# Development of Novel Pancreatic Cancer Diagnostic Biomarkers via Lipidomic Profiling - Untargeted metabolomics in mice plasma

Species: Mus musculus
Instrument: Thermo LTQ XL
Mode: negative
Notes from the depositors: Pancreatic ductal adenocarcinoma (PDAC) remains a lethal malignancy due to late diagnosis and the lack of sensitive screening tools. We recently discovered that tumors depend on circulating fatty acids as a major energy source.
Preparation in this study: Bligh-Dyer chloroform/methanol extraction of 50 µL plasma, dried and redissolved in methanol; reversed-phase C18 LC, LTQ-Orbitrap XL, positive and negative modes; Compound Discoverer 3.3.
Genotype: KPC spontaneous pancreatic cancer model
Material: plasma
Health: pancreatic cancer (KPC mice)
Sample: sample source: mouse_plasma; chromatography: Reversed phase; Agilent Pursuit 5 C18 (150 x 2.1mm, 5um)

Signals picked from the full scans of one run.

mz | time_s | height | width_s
219.0 | 37 | 3.3e4 | 6
162.8 | 61 | 8.2e5 | 4
164.8 | 61 | 2.7e5 | 4
154.9 | 61 | 1.3e5 | 6
215.0 | 65 | 1.4e6 | 6
94.9 | 65 | 4.9e5 | 8
217.0 | 65 | 4.3e5 | 6
268.8 | 65 | 4.1e5 | 4
266.8 | 65 | 2.6e5 | 3
150.9 | 65 | 2.6e5 | 3
270.8 | 65 | 2.6e5 | 3
124.0 | 65 | 2.5e5 | 4
152.9 | 65 | 2.4e5 | 3
210.8 | 65 | 2.1e5 | 3
179.1 | 66 | 4.9e5 | 10
92.9 | 66 | 2.6e5 | 26
101.0 | 66 | 1.8e5 | 9
278.8 | 66 | 2.5e5 | 3
218.9 | 66 | 2.0e5 | 4
276.8 | 66 | 1.8e5 | 3
220.9 | 66 | 1.6e5 | 3
249.1 | 67 | 9.5e5 | 3
286.9 | 67 | 2.5e5 | 14
288.9 | 67 | 2.3e5 | 8
228.9 | 69 | 2.8e5 | 14
230.9 | 69 | 1.9e5 | 11
105.0 | 72 | 3.3e5 | 14
296.9 | 72 | 2.7e5 | 13
89.0 | 72 | 1.8e5 | 10
240.9 | 72 | 1.5e5 | 7
113.0 | 75 | 1.3e6 | 11
238.9 | 75 | 4.7e5 | 11
306.9 | 75 | 3.0e5 | 10
181.0 | 75 | 2.8e5 | 9
170.9 | 75 | 2.0e5 | 11
316.9 | 75 | 1.9e5 | 7
157.0 | 77 | 9.7e5 | 10
277.0 | 77 | 1.8e5 | 4
103.0 | 77 | 8.8e5 | 15
147.0 | 77 | 6.2e5 | 14
201.0 | 77 | 3.0e5 | 5
149.0 | 77 | 2.1e5 | 4
298.9 | 77 | 1.7e5 | 9
288.9 | 78 | 1.9e5 | 3
218.9 | 79 | 1.7e5 | 2
420.2 | 79 | 3.6e5 | 3
187.0 | 80 | 9.0e5 | 3
410.2 | 80 | 3.3e5 | 3
278.8 | 80 | 2.0e5 | 3
249.1 | 81 | 3.0e6 | 3
114.1 | 81 | 2.3e6 | 3
150.9 | 81 | 2.5e5 | 12
210.8 | 81 | 1.9e5 | 6
268.8 | 81 | 4.2e5 | 8
172.0 | 81 | 3.2e5 | 3
270.8 | 81 | 2.6e5 | 7
266.8 | 81 | 2.5e5 | 7
307.0 | 81 | 2.5e5 | 2
223.1 | 82 | 3.9e5 | 5
189.1 | 83 | 4.0e5 | 5
152.9 | 84 | 2.7e5 | 13
160.8 | 86 | 1.3e6 | 52
162.8 | 86 | 1.2e6 | 52
164.8 | 86 | 4.3e5 | 51
283.1 | 87 | 4.3e5 | 5
148.0 | 87 | 2.6e5 | 5
251.1 | 88 | 9.8e5 | 7
338.1 | 88 | 3.4e5 | 7
217.1 | 89 | 6.3e5 | 7
173.1 | 89 | 4.5e5 | 7
116.1 | 89 | 3.6e5 | 7
203.1 | 89 | 1.8e5 | 4
174.0 | 89 | 1.7e5 | 4
130.1 | 95 | 1.2e6 | 8
265.1 | 96 | 3.3e6 | 7
231.1 | 96 | 1.6e6 | 8
187.1 | 96 | 9.2e5 | 8
164.1 | 96 | 6.9e5 | 8
188.0 | 96 | 3.8e5 | 8
323.1 | 96 | 3.4e5 | 7
221.1 | 96 | 3.3e5 | 8
117.0 | 96 | 2.2e5 | 18
222.0 | 96 | 1.6e5 | 5
299.1 | 96 | 1.1e6 | 7
92.9 | 104 | 1.1e5 | 38
152.9 | 105 | 1.4e5 | 26
268.8 | 105 | 1.0e5 | 35
156.9 | 105 | 1.0e5 | 36
410.2 | 106 | 1.5e6 | 9
420.2 | 106 | 7.6e5 | 9
374.2 | 106 | 4.9e5 | 9
412.2 | 106 | 4.7e5 | 9
154.9 | 106 | 1.6e5 | 39
150.9 | 106 | 1.5e5 | 31
158.9 | 111 | 6.4e4 | 19
124.0 | 114 | 4.4e4 | 7
215.0 | 115 | 4.4e4 | 7
266.8 | 116 | 5.5e4 | 10
173.0 | 116 | 4.6e4 | 5
158.9 | 118 | 7.7e4 | 58
